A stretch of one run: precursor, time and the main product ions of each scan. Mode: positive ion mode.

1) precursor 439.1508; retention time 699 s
82.9453 2
87.0442 26
90.9767 5
218.9197 2
357.1463 4
371.1629 100
372.1665 30
399.1996 12

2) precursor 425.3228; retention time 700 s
81.0702 1
90.9767 3
95.0855 1
105.0699 5
151.0967 1
357.1472 4
384.1864 2
385.1790 33
385.2564 3
425.3236 100

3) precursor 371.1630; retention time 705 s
82.9452 16
90.9766 16
91.0574 27
107.9669 15
121.1463 5
238.2711 5
283.2623 7
285.0086 16
326.3349 5
371.1635 100

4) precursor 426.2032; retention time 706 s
219.1745 6
385.1789 100
386.1820 30

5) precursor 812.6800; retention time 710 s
87.0441 8
135.0460 1
347.2321 3
475.3504 24
476.3558 7
513.4395 17
514.4404 9
812.6865 100

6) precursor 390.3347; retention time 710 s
149.0235 100
167.0340 10
390.3352 34

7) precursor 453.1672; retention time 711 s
90.9767 4
171.0063 2
189.0160 3
301.1402 12
371.1632 9
372.1663 2
385.1786 100
386.1820 28
413.2150 4
413.2661 83

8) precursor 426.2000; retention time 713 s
90.9767 2
385.1787 100
386.1819 31

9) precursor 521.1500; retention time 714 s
91.0575 9
167.0555 15
172.1701 6
299.0611 19
299.1831 6
300.0611 13
301.0590 27
385.1787 100
386.1821 27
481.2843 10

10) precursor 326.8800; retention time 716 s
90.9768 100
158.9646 14

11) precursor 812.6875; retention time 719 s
81.0699 1
87.0443 4
338.7405 1
475.2903 1
475.3506 32
476.3542 10
513.4392 20
514.4426 6
676.0870 1
812.6863 100

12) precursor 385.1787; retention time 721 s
75.8788 1
80.9485 2
107.9669 8
123.0413 2
181.9500 6
246.8492 2
288.1624 2
360.8664 2
385.1791 100

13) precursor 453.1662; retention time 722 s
80.9480 7
90.9767 6
95.0856 6
109.1013 4
371.1636 19
372.1670 6
385.1789 100
386.1825 30
413.2106 8
413.2675 7

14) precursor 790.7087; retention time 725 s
109.1013 9
154.1228 100
155.1267 8
158.9649 4
171.1495 92
172.1528 4
325.2487 34
381.3094 5
453.3693 5
491.4609 15

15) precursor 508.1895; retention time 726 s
223.0637 3
237.0795 100
238.0801 22
372.1677 4

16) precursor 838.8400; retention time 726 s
87.0444 7
90.9768 27
158.9642 38
226.9518 100
227.9551 4
294.9393 5
362.9265 23
430.9139 21

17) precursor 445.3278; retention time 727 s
90.9768 2
106.9504 3
133.1003 2
172.7918 2
174.9384 2
242.9243 2
253.1412 16
255.1561 16
399.2361 10
445.3288 100

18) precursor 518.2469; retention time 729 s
83.0858 3
87.0441 2
336.3270 8
337.3306 2
368.3539 9
369.3550 3
376.3192 100
377.3224 32
390.3347 63
391.3380 20

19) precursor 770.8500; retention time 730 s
90.9767 38
158.9643 51
226.9518 100
227.9550 5
294.9385 4
362.9273 22
430.9140 13

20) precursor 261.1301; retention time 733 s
107.9666 12
147.9090 1
188.9657 1
261.1310 100

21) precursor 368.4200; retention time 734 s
80.9482 2
85.1015 2
87.9770 3
90.9769 43
104.0083 4
107.9668 7
147.0143 3
158.9641 14
324.3261 100

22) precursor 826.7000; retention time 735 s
90.9769 9
129.9882 5
158.9649 8
226.9512 13
265.9619 7
489.3667 32
490.3677 7
513.4387 19
560.7771 4
826.7015 100

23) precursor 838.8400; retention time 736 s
87.0443 5
90.9768 29
158.9644 42
226.9517 100
227.9548 3
294.9376 4
362.9267 22
430.9148 22

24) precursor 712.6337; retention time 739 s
375.2986 31
376.3017 7
513.4392 22
514.4427 9
712.6335 100

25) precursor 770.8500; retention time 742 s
90.9768 40
158.9643 47
226.9519 100
227.9551 4
294.9383 4
362.9271 22
430.9131 12

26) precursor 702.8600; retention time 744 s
87.0442 3
90.9767 37
91.0576 3
158.9644 47
226.9519 100
227.9553 4
294.9386 6
362.9268 21
430.9143 6

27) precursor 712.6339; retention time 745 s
375.2987 29
376.3018 7
431.3622 1
457.3750 1
513.4391 20
514.4425 6
712.6337 100

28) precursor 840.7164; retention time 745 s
87.0442 11
90.9767 4
158.9647 7
226.9516 11
265.9635 2
503.3826 26
504.3864 7
555.4875 15
556.4912 6
840.7180 100

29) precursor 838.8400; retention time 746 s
87.0443 5
90.9767 26
158.9644 41
226.9519 100
227.9552 3
294.9401 5
362.9266 27
363.9295 2
430.9145 20

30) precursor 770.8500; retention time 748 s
90.9767 37
158.9642 49
226.9517 100
227.9549 4
294.9388 4
362.9268 23
363.9285 2
430.9139 13

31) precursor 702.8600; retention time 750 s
87.0443 3
90.9768 38
158.9643 50
226.9518 100
227.9559 4
294.9387 5
362.9268 19
430.9125 5

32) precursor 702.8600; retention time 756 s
87.0443 4
90.9767 39
91.0576 2
158.9643 53
226.9519 100
227.9552 4
294.9388 4
362.9269 20
430.9153 5

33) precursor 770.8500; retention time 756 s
90.9768 36
158.9644 48
226.9518 100
227.9555 3
294.9388 3
362.9269 25
430.9146 12

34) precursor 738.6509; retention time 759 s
87.0443 4
250.1703 1
401.3145 1
457.3767 48
458.3790 15
522.3723 1
686.6508 1
738.6497 100

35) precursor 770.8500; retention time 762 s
90.9767 35
158.9643 48
226.9518 100
227.9562 4
294.9385 4
362.9268 22
430.9136 11

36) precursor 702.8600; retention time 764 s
87.0442 4
90.9768 42
158.9644 55
226.9519 100
227.9552 4
294.9391 5
362.9269 19
430.9152 4
439.2050 3
495.2678 2

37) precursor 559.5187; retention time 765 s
90.9766 4
135.0030 2
158.9646 1
218.9203 1
222.1494 1
226.9518 2
240.2321 4
519.2618 53
527.4544 1
559.5220 100

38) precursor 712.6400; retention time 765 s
90.9770 3
306.0063 2
375.2974 14
376.3036 3
431.3600 20
457.3804 9
458.3836 4
513.4415 9
514.4459 4
712.6362 100

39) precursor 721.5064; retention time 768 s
87.0443 46
90.9767 7
117.0908 6
158.9642 7
226.9523 7
397.2750 17
505.3999 100
506.4037 26
519.2619 12
607.3883 7

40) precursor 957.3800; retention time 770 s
90.9768 82
158.9643 73
226.9519 100
227.9557 4
685.4371 19
686.4397 14

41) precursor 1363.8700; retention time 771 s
90.9768 3
158.9638 4
226.9520 11
701.4105 100
701.5292 4
702.4157 28
862.9600 3
938.2786 2
954.9970 2
969.5538 3

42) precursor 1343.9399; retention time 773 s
439.2039 55
440.2068 29
495.2667 100
496.2701 65
551.3281 48
552.3336 45
607.3925 50
608.3953 48
663.4550 50
664.4590 79

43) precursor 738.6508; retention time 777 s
87.0442 2
91.9256 2
195.9717 1
258.8568 1
263.9607 2
455.3635 3
457.3770 52
458.3802 15
497.3329 1
738.6497 100

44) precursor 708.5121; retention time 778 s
383.1435 24
439.2040 48
495.2667 100
496.2684 41
551.3292 54
552.3329 19
607.3922 57
608.3966 27
663.4561 40
664.4536 30

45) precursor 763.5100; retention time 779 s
90.9767 5
101.0711 100
102.0744 4
455.3609 5
763.5024 11

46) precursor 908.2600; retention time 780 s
91.0575 100
158.9640 44
167.0558 59
226.9518 83
239.0952 62
299.0606 75
355.0703 52
359.0286 58
360.0296 36
361.0267 42

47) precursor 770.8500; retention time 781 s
90.9768 37
158.9644 51
226.9518 100
227.9554 4
294.9401 4
362.9271 22
430.9140 11

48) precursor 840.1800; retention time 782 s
87.0444 27
90.9767 38
158.9642 27
226.9516 90
227.9564 9
347.0139 7
362.9274 9
693.5981 6
726.1763 7
840.1779 100

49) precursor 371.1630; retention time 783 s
80.9483 13
82.9452 66
90.9768 47
107.9669 70
124.0871 33
125.0906 9
158.9644 12
175.9544 10
218.9198 16
371.1635 100

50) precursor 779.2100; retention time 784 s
90.9768 79
158.9644 78
218.9200 12
226.9519 100
242.9261 10
243.9430 12
362.9279 11
371.1629 24
439.1519 9
779.2123 20

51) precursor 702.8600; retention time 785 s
90.9768 32
158.9644 42
226.9519 100
227.9552 4
294.9386 6
362.9268 24
430.9142 6

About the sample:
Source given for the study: environmental samples
Instrument: Q Exactive
Preparation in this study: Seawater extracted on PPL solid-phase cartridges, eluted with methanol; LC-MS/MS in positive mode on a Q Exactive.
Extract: PPL solid-phase extraction
Method: positive mode
Material: seawater dissolved organic matter
Dataset: Marine DOM Hawaii K-Bay Survey
